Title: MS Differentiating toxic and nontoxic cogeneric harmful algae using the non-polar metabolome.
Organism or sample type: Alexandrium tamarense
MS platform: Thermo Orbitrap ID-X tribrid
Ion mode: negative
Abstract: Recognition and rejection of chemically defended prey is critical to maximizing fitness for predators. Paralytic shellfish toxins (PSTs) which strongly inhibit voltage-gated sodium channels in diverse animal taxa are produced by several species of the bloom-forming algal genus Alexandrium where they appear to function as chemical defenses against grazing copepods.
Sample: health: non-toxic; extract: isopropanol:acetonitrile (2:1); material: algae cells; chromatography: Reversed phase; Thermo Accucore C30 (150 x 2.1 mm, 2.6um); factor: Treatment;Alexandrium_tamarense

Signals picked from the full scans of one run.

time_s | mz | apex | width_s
3 | 336.859 | 3.5e5 | 4
3 | 326.830 | 1.7e5 | 5
8 | 215.869 | 2.2e5 | 7
8 | 217.866 | 1.3e5 | 9
8 | 219.846 | 1.3e5 | 16
9 | 205.840 | 1.8e5 | 13
9 | 170.833 | 1.8e5 | 32
9 | 207.837 | 1.7e5 | 13
11 | 197.808 | 1.1e5 | 13
32 | 212.911 | 1.5e5 | 9
40 | 212.911 | 1.8e5 | 9
40 | 200.859 | 1.3e5 | 12
41 | 173.926 | 1.6e5 | 34
42 | 158.975 | 2.2e5 | 20
42 | 170.833 | 4.3e5 | 2
42 | 157.863 | 3.7e5 | 2
42 | 163.897 | 3.6e5 | 10
42 | 167.834 | 3.4e5 | 2
42 | 748.276 | 3.1e5 | 2
42 | 168.836 | 2.5e5 | 2
42 | 297.869 | 2.2e5 | 3
42 | 219.846 | 2.1e5 | 2
42 | 172.830 | 1.9e5 | 3
42 | 215.869 | 1.8e5 | 2
42 | 159.860 | 1.1e5 | 3
42 | 174.829 | 1.1e5 | 2
43 | 595.261 | 1.3e5 | 2
43 | 226.966 | 4.8e5 | 3
43 | 295.119 | 4.0e5 | 2
43 | 232.998 | 3.4e5 | 13
43 | 173.030 | 3.2e5 | 3
43 | 340.946 | 3.1e5 | 3
43 | 276.954 | 1.3e5 | 4
43 | 516.084 | 1.2e5 | 4
43 | 196.910 | 1.2e5 | 2
44 | 444.898 | 5.7e5 | 3
44 | 379.908 | 5.6e5 | 7
44 | 491.893 | 5.3e5 | 3
44 | 380.905 | 5.1e5 | 7
44 | 330.917 | 4.2e5 | 7
44 | 558.878 | 2.8e5 | 3
44 | 454.927 | 2.5e5 | 3
44 | 332.915 | 2.2e5 | 7
44 | 604.871 | 1.8e5 | 3
44 | 456.925 | 1.3e5 | 3
44 | 291.947 | 1.2e5 | 5
44 | 403.930 | 1.1e5 | 4
44 | 483.861 | 5.0e5 | 4
44 | 586.810 | 4.0e5 | 4
44 | 484.858 | 3.8e5 | 6
44 | 320.889 | 3.6e5 | 5
44 | 471.835 | 3.5e5 | 5
44 | 588.808 | 3.4e5 | 3
44 | 596.839 | 3.0e5 | 4
44 | 434.869 | 2.9e5 | 4
44 | 336.949 | 2.7e5 | 4
44 | 597.840 | 2.2e5 | 4
44 | 585.814 | 2.2e5 | 3
44 | 152.973 | 2.0e5 | 7
44 | 598.837 | 1.9e5 | 3
44 | 224.966 | 1.8e5 | 3
44 | 540.819 | 1.7e5 | 4
44 | 548.851 | 1.7e5 | 3
44 | 595.843 | 1.7e5 | 2
44 | 426.838 | 1.6e5 | 4
44 | 538.822 | 1.5e5 | 4
44 | 550.849 | 1.5e5 | 3
44 | 150.947 | 1.5e5 | 9
44 | 574.784 | 1.3e5 | 4
44 | 324.883 | 1.2e5 | 5
44 | 504.855 | 1.1e5 | 3
44 | 542.817 | 1.1e5 | 4
44 | 486.855 | 1.1e5 | 4
44 | 403.076 | 1.1e5 | 5
44 | 462.896 | 1.1e5 | 6
44 | 388.876 | 1.1e5 | 5
44 | 448.893 | 1.0e5 | 3
44 | 223.970 | 1.0e5 | 4
45 | 356.852 | 6.8e5 | 4
45 | 470.834 | 5.9e5 | 4
45 | 348.821 | 5.1e5 | 4
45 | 462.802 | 4.4e5 | 4
45 | 346.824 | 3.2e5 | 3
45 | 587.811 | 2.8e5 | 4
45 | 584.813 | 2.7e5 | 3
45 | 576.782 | 2.5e5 | 4
45 | 298.849 | 2.5e5 | 6
45 | 463.803 | 2.5e5 | 4
45 | 452.773 | 2.3e5 | 3
45 | 461.806 | 2.1e5 | 3
45 | 454.771 | 2.0e5 | 3
45 | 594.842 | 2.0e5 | 6
45 | 530.790 | 1.8e5 | 4
45 | 224.907 | 1.5e5 | 6
45 | 532.788 | 1.5e5 | 4
45 | 152.944 | 1.5e5 | 3
45 | 304.826 | 1.3e5 | 4
45 | 273.886 | 1.3e5 | 4
45 | 362.844 | 1.1e5 | 3
45 | 438.864 | 1.1e5 | 4
45 | 580.776 | 1.1e5 | 4
45 | 568.750 | 1.0e5 | 4
45 | 238.835 | 5.6e5 | 4
45 | 316.891 | 4.5e5 | 5
45 | 218.934 | 4.2e5 | 5
45 | 464.800 | 3.9e5 | 4
45 | 312.857 | 3.8e5 | 4
45 | 328.917 | 3.5e5 | 6
45 | 310.860 | 2.9e5 | 3
45 | 460.805 | 2.5e5 | 3
45 | 338.792 | 2.4e5 | 3
45 | 476.826 | 2.2e5 | 4
45 | 286.822 | 2.0e5 | 4
45 | 154.970 | 1.7e5 | 5
45 | 327.921 | 1.6e5 | 4
45 | 302.828 | 1.5e5 | 4
45 | 280.788 | 1.5e5 | 2
45 | 340.789 | 1.5e5 | 3
45 | 228.807 | 1.5e5 | 4
45 | 442.744 | 1.4e5 | 2
45 | 453.774 | 1.4e5 | 2
45 | 320.732 | 1.4e5 | 3
45 | 311.861 | 1.4e5 | 3
45 | 347.824 | 1.4e5 | 4
45 | 352.815 | 1.4e5 | 3
45 | 226.904 | 1.3e5 | 5
45 | 424.841 | 1.3e5 | 4
46 | 233.845 | 6.7e5 | 4
46 | 212.940 | 6.3e5 | 5
46 | 222.969 | 5.5e5 | 8
46 | 326.920 | 3.9e5 | 6
46 | 222.815 | 2.8e5 | 3
46 | 288.820 | 2.4e5 | 4
46 | 296.851 | 1.7e5 | 5
46 | 173.435 | 1.7e5 | 5
46 | 485.858 | 1.6e5 | 6
46 | 449.082 | 1.6e5 | 9
46 | 413.105 | 1.5e5 | 10
46 | 297.871 | 1.4e5 | 4
46 | 278.791 | 1.3e5 | 3
46 | 163.002 | 1.3e5 | 8
46 | 403.089 | 1.3e5 | 4
46 | 322.729 | 1.2e5 | 3
46 | 318.735 | 1.2e5 | 3
46 | 295.874 | 1.1e5 | 3
46 | 261.860 | 1.0e5 | 3
47 | 269.892 | 4.5e5 | 5
47 | 224.812 | 4.3e5 | 4
47 | 289.949 | 2.9e5 | 6
47 | 290.957 | 2.2e5 | 5
47 | 320.886 | 1.8e5 | 4
47 | 206.908 | 1.8e5 | 6
47 | 217.938 | 1.4e5 | 7
47 | 182.870 | 1.3e5 | 6
47 | 338.946 | 1.2e5 | 8
47 | 300.831 | 1.1e5 | 4
47 | 283.915 | 1.1e5 | 5
47 | 215.033 | 6.7e5 | 11
47 | 182.930 | 5.0e5 | 3
47 | 165.940 | 2.8e5 | 8
47 | 184.927 | 2.0e5 | 3
47 | 184.868 | 1.4e5 | 3
47 | 192.959 | 1.1e5 | 3
47 | 159.905 | 1.1e5 | 5
48 | 310.070 | 2.6e5 | 7
48 | 208.905 | 1.4e5 | 6
48 | 387.133 | 1.3e5 | 11
48 | 266.044 | 6.2e5 | 7
48 | 321.038 | 3.4e5 | 4
48 | 258.062 | 3.3e5 | 9
48 | 269.044 | 2.5e5 | 6
48 | 351.075 | 2.5e5 | 4
48 | 167.002 | 2.4e5 | 10
48 | 241.916 | 2.3e5 | 7
48 | 226.997 | 2.3e5 | 7
48 | 196.910 | 2.0e5 | 4
48 | 294.075 | 1.8e5 | 7
48 | 474.036 | 1.6e5 | 9
48 | 328.062 | 1.6e5 | 7
48 | 208.986 | 1.2e5 | 2
48 | 346.978 | 1.2e5 | 2
48 | 419.052 | 1.1e5 | 4
48 | 309.098 | 1.1e5 | 3
49 | 326.065 | 5.2e5 | 7
49 | 500.920 | 5.1e5 | 5
49 | 341.124 | 5.0e5 | 7
49 | 374.221 | 4.0e5 | 9
49 | 294.039 | 3.3e5 | 7
49 | 434.195 | 3.2e5 | 8
49 | 268.041 | 2.9e5 | 6
49 | 457.164 | 2.6e5 | 10
49 | 293.080 | 2.5e5 | 6
49 | 220.098 | 2.5e5 | 5
49 | 275.958 | 2.4e5 | 8
49 | 298.943 | 2.2e5 | 3
49 | 354.096 | 2.1e5 | 7
49 | 193.916 | 2.1e5 | 4
49 | 342.119 | 2.0e5 | 3
49 | 257.945 | 2.0e5 | 6
49 | 365.137 | 2.0e5 | 9
